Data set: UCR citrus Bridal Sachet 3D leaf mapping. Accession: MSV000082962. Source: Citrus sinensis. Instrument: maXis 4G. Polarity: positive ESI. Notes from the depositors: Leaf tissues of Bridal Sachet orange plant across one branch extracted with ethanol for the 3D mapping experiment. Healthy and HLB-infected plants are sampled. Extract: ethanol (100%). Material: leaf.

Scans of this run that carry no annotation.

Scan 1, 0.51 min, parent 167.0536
30-100%: 167.052
5-30%: 84.957,87.030,89.055,102.969,139.077,143.994,144.025,149.034,150.092,151.021,162.004

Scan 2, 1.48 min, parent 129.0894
30-100%: 111.080,129.091
5-30%: 88.944,112.077,127.054

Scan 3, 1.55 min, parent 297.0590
30-100%: 105.031
5-30%: 85.034,106.040,107.035,117.090,156.976,177.058,184.008,219.083,235.119,251.056,283.171
0-5%: 233.010,247.027

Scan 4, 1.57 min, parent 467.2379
30-100%: 467.238
5-30%: 132.052,160.072,183.099,227.014,244.116,250.012,276.898,311.039,337.051,358.963,388.005,429.019,447.173

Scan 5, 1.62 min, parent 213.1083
30-100%: 213.106
5-30%: 187.023
0-5%: 97.028

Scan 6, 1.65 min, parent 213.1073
30-100%: 213.110
5-30%: 102.968,107.084,118.943,171.984,177.089,189.056,195.116,199.992

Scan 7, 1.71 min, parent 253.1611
30-100%: 177.053
5-30%: 101.056,123.124,145.030,173.993,178.068,193.002,195.016,206.980,224.989,235.126,238.046,248.992,249.025

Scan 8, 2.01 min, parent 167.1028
30-100%: 167.101
5-30%: 84.959,86.958,101.092,102.970,125.103,125.982,143.998,144.999,149.116,151.097,156.063,162.008
0-5%: 150.089

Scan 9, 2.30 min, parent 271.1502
30-100%: 271.149
5-30%: 79.056,204.942,208.020,226.932,237.154,247.085

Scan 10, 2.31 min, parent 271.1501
30-100%: 271.149
5-30%: 107.083,178.041,192.998,201.158,229.011,229.066,251.059,260.935
0-5%: 127.071

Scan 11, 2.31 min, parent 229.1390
30-100%: 229.138
5-30%: 123.947,128.945,158.978,181.952,186.946,186.977,205.005

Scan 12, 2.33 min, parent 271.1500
30-100%: 271.150
5-30%: 252.090
0-5%: 167.105,191.023,195.009,225.097,247.064,247.084,255.122

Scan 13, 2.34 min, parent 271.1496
30-100%: 271.152
5-30%: 123.079,170.032,194.976,211.200,229.783,247.090
0-5%: 115.005,167.002,234.007,237.139,263.119,267.035

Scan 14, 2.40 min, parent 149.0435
30-100%: 149.042
5-30%: 130.019,133.009,133.031

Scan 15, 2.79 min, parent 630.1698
30-100%: 303.084,449.143,465.138
5-30%: 85.026,153.017,177.053,303.042,304.084,331.100,395.060,476.108,477.117,611.195,630.174

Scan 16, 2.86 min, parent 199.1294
30-100%: 199.129
5-30%: 111.011,152.038,153.953,156.967,158.008,159.117,176.970,193.002

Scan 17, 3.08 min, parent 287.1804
30-100%: 287.181
5-30%: 130.998,181.831,187.015,221.026,246.050,257.920
0-5%: 224.976

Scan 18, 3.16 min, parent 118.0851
30-100%: 118.084
5-30%: 97.015

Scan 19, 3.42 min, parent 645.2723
30-100%: 645.269
5-30%: 161.057,207.068,293.093,333.056,342.132,347.089,366.112,376.183,422.139,430.516,437.234,554.037,555.879

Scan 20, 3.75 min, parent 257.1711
30-100%: 257.169
5-30%: 134.084,147.113,184.984,223.047,238.916
0-5%: 239.149,247.015

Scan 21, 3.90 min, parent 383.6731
30-100%: 383.673
5-30%: 136.073,196.062,210.045,223.093,225.128,239.102,288.145,307.066,319.159,340.159,342.140,368.666,377.177

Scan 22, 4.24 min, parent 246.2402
30-100%: 246.237
5-30%: 88.078,198.989,206.961,213.087,229.228
0-5%: 131.975

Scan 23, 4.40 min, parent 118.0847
30-100%: 118.085
5-30%: 76.925,99.037

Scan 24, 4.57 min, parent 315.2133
30-100%: 315.209
5-30%: 150.060,167.036,178.075,248.922,262.993,286.936

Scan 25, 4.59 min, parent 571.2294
30-100%: 571.228
5-30%: 115.099,131.083,159.115,160.119,177.129,178.134,323.181,368.130,438.678,475.098,482.721,526.493,569.300

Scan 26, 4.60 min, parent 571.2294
30-100%: 571.227
5-30%: 98.974,149.005,158.966,159.115,160.120,259.078,323.173,324.179,371.143,453.050,526.507,527.007,546.992

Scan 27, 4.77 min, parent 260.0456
30-100%: 207.027,223.062,224.063,225.043,226.038,260.045
5-30%: 149.011,149.042,158.024,164.987,195.031,196.034,227.048,251.044

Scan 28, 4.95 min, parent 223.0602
30-100%: 151.020,153.000,166.000,186.169,187.236,191.994,199.017,209.020,209.986,223.061

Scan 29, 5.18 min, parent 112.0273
30-100%: 84.015,93.020,99.020,112.027
5-30%: 87.004,88.003,89.002,90.013,91.016,97.009,98.007,100.010,106.015,107.012

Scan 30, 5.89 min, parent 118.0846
30-100%: 118.085
5-30%: 94.943

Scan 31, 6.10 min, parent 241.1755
30-100%: 81.030
5-30%: 82.032,125.094,137.102,142.059,149.010,172.949,183.135,195.123

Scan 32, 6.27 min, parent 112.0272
30-100%: 93.019,112.027
5-30%: 97.009,99.017,106.023

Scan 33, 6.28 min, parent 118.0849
30-100%: 118.085
5-30%: 94.935

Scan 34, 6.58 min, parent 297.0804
30-100%: 225.040,229.018,242.905,266.999,267.999,281.048,283.023
5-30%: 224.048,226.046,237.028,257.246,286.022,295.198,297.076

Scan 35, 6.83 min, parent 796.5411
30-100%: 133.085,796.546
5-30%: 87.043,115.034,121.067,147.079,215.170,233.186,321.241,542.350,685.305,727.037,779.543,781.223

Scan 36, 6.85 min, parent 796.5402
30-100%: 796.537
5-30%: 90.064,133.085,159.115,185.041,233.190,277.217,422.741,563.913,587.172,667.060,709.911,779.507,780.516

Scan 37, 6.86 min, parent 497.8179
30-100%: 89.058,133.084,166.088,177.109,437.235,489.810
5-30%: 155.097,188.098,254.140,276.154,305.155,478.814,486.824,489.298

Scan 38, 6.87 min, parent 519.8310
30-100%: 89.061,133.086,177.112,188.103,243.150,254.143,265.165,276.162,283.181,348.216,509.338,511.815
5-30%: 508.847,517.361

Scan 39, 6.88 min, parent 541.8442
30-100%: 89.058,133.085,177.111,221.134,232.129,243.150,254.139,283.173,498.494,525.285,533.334,541.845
5-30%: 503.306,530.845

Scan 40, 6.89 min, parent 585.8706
30-100%: 89.057,133.084,177.108
5-30%: 147.080,210.113,221.134,254.146,265.158,309.190,481.263,569.302,574.868,575.872,583.379

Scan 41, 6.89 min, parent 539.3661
30-100%: 133.084,537.340
5-30%: 89.060,177.102,232.121,244.150,293.251,337.230,389.751,394.207,395.472,498.474,525.288,530.861

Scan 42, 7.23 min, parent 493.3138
30-100%: 493.316
5-30%: 234.194,269.921,305.900,307.951,311.944,322.247,376.873,388.975,391.888,415.940,418.915,478.303,491.295

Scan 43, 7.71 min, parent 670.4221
30-100%: 670.421
0-5%: 89.062,133.084,271.152,287.148,347.164,419.224,435.217,557.293,597.311,650.449,666.468,667.470,668.481

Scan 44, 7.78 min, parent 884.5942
30-100%: 884.595
5-30%: 89.059,133.082,163.110,165.094,189.046,220.886,233.187,277.213,321.230,503.727,561.047,867.574,869.597

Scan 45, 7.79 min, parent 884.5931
30-100%: 884.596
5-30%: 89.057,117.089,119.051,121.052,147.080,149.084,177.115,220.120,233.189,234.186,328.203,625.379,745.982

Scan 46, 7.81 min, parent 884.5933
30-100%: 133.082,233.187,867.574,884.591
5-30%: 89.058,105.040,147.078,165.088,207.142,209.130,234.194,277.215,779.421,824.087

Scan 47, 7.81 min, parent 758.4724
30-100%: 758.473
0-5%: 127.037,131.069,171.061,215.086,232.090,243.111,246.107,303.238,391.189,523.263,566.987,754.517,755.522

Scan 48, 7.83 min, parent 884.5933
30-100%: 884.597
0-5%: 121.076,133.096,175.088,185.077,185.121,231.146,233.186,243.111,277.213,402.158,523.295,867.564,869.569

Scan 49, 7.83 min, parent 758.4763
30-100%: 758.473
5-30%: 754.518,755.532
0-5%: 104.055,139.070,171.065,199.091,232.088,259.112,276.116,300.144,303.126,420.223,507.270

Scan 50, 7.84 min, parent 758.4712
30-100%: 758.475
5-30%: 754.523,755.521
0-5%: 199.091,232.088,234.186,259.107,331.169,388.869,419.229,479.251,538.927,711.434,756.543

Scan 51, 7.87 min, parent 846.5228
30-100%: 846.528
5-30%: 169.061,199.087,228.114,290.121,396.788,419.223,567.317,580.817,596.323,691.954,807.995,842.573,843.570

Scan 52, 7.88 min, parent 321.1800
30-100%: 321.178
5-30%: 105.071,132.041,145.012,151.096,177.129,251.083,283.038,284.946,299.061,301.065,303.143,319.083,319.160

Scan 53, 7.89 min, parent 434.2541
30-100%: 434.257
5-30%: 116.853,131.084,207.093,209.105,210.111,301.023,313.113,320.827,350.185,367.187,401.248,431.746,432.250

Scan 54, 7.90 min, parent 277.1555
30-100%: 277.152
5-30%: 139.050,145.012,149.016,163.028,167.036,174.067,185.989,211.199,231.924,251.083

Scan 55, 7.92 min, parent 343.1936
30-100%: 343.192
5-30%: 88.047,117.032,152.064,175.087,181.033,212.899,263.021,279.921,319.072,321.183,323.928,327.193,341.176

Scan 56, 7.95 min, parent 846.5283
30-100%: 846.525
5-30%: 133.085,191.176,262.987,299.958,303.145,335.259,403.248,411.196,435.229,601.294,808.013,842.565,843.583

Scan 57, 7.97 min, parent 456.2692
30-100%: 456.271
5-30%: 87.041,89.058,179.115,221.145,243.122,295.154,305.157,389.219,389.718,414.034,416.512,451.230,453.781

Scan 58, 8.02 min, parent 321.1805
30-100%: 321.179
5-30%: 173.048,183.075,224.908,233.063,238.825,244.994,248.972,273.937,299.029,300.929,319.161

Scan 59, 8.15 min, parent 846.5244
30-100%: 842.572,846.531
5-30%: 172.065,215.087,245.944,287.148,375.190,463.033,541.351,595.336,611.351,704.613,807.995,843.580

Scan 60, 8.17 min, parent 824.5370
30-100%: 824.539
5-30%: 89.058,121.064,133.082,177.106,233.187,235.133,277.211,279.065,298.974,300.913,478.799,497.307,785.624
